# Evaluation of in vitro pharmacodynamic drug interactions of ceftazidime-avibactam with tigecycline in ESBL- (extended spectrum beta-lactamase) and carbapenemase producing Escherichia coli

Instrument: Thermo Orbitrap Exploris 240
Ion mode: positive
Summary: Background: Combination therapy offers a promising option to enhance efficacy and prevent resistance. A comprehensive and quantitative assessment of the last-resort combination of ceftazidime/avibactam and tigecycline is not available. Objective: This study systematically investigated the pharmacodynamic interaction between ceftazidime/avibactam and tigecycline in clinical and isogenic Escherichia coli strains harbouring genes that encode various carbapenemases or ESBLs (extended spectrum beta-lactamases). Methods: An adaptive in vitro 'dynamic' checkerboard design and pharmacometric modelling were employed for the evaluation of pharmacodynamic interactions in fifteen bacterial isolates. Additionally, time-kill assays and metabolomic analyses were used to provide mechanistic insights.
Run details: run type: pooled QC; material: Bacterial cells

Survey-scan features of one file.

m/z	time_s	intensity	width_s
762.1784	43	7.8e5	7
672.5250	43	7.7e5	6
616.4627	43	7.3e5	5
492.2802	43	7.0e5	6
732.5460	43	7.0e5	6
389.1117	43	7.0e5	8
570.4207	43	6.8e5	4
391.3417	43	6.4e5	5
440.3580	43	6.3e5	6
504.3235	44	9.3e5	6
429.0886	45	5.5e6	10
612.1652	45	2.2e6	9
686.1816	45	2.1e6	8
667.1754	45	1.3e6	9
86.2485	45	1.1e6	8
610.1833	45	1.0e6	8
760.2000	45	8.4e5	6
396.3319	45	6.5e5	6
415.2114	46	3.9e6	6
387.1930	46	3.2e6	6
294.2426	46	3.1e6	6
299.0615	46	2.8e6	9
642.2097	46	2.7e6	9
338.3416	46	2.7e6	8
78.0242	46	2.6e6	9
268.2270	46	2.1e6	6
716.2284	46	2.0e6	8
503.1071	46	2.0e6	9
536.1650	46	1.9e6	8
432.2380	46	1.4e6	6
308.0255	46	1.3e6	10
790.2468	46	1.1e6	8
382.2798	46	1.1e6	5
382.0443	46	9.7e5	8
359.0283	46	9.3e5	8
334.2351	46	8.2e5	5
741.1930	46	7.5e5	8
78.1352	46	7.5e5	9
228.4188	46	6.4e5	15
484.3840	46	6.4e5	7
280.2633	47	1.9e6	6
298.2739	47	1.7e6	6
312.2532	47	1.7e6	6
228.1957	47	1.3e6	8
316.2844	47	1.3e6	5
252.2321	47	9.5e5	6
296.2582	48	5.5e6	6
299.2327	48	1.9e6	6
292.2270	48	1.5e6	6
347.2328	48	1.5e6	5
333.2171	48	1.4e6	5
310.2375	48	1.4e6	6
313.2484	48	1.3e6	5
314.2688	48	1.3e6	6
330.2637	48	1.0e6	4
309.2269	48	9.9e5	4
278.2477	48	9.3e5	4
370.2699	49	6.9e6	4
340.2229	49	5.0e6	4
356.2542	49	3.2e6	3
298.3466	49	2.3e6	5
368.4248	49	1.7e6	5
359.2175	49	1.7e6	5
327.1913	49	1.5e6	6
284.3310	49	1.5e6	4
332.2793	49	1.4e6	3
344.2428	49	1.3e6	6
226.1801	49	1.2e6	4
270.3154	49	9.5e5	6
380.2542	49	7.5e5	4
200.1643	49	7.2e5	4
328.2481	49	7.1e5	4
227.1753	50	6.7e6	6
305.1857	50	3.5e6	3
354.2385	50	3.2e6	5
368.2541	50	2.8e6	3
158.1174	50	2.5e6	10
261.1596	50	2.1e6	3
358.3677	50	1.8e6	4
331.2009	50	1.3e6	5
181.1334	50	1.3e6	4
427.2914	51	8.4e6	3
491.2861	51	6.7e6	3
470.2970	51	6.2e6	3
471.2446	51	5.9e6	3
213.1596	51	5.7e6	4
539.3182	51	5.5e6	3
257.1859	51	4.5e6	11
489.3068	51	3.7e6	5
782.5374	51	3.4e6	4
392.2542	51	3.4e6	4
473.2966	51	2.8e6	3
482.2969	51	2.8e6	3
556.3333	51	2.8e6	3
610.3552	51	2.7e6	3
358.2698	51	2.7e6	4
399.2601	51	2.7e6	4
685.4493	51	2.6e6	3
374.1743	51	2.6e6	11
683.4329	51	2.6e6	4
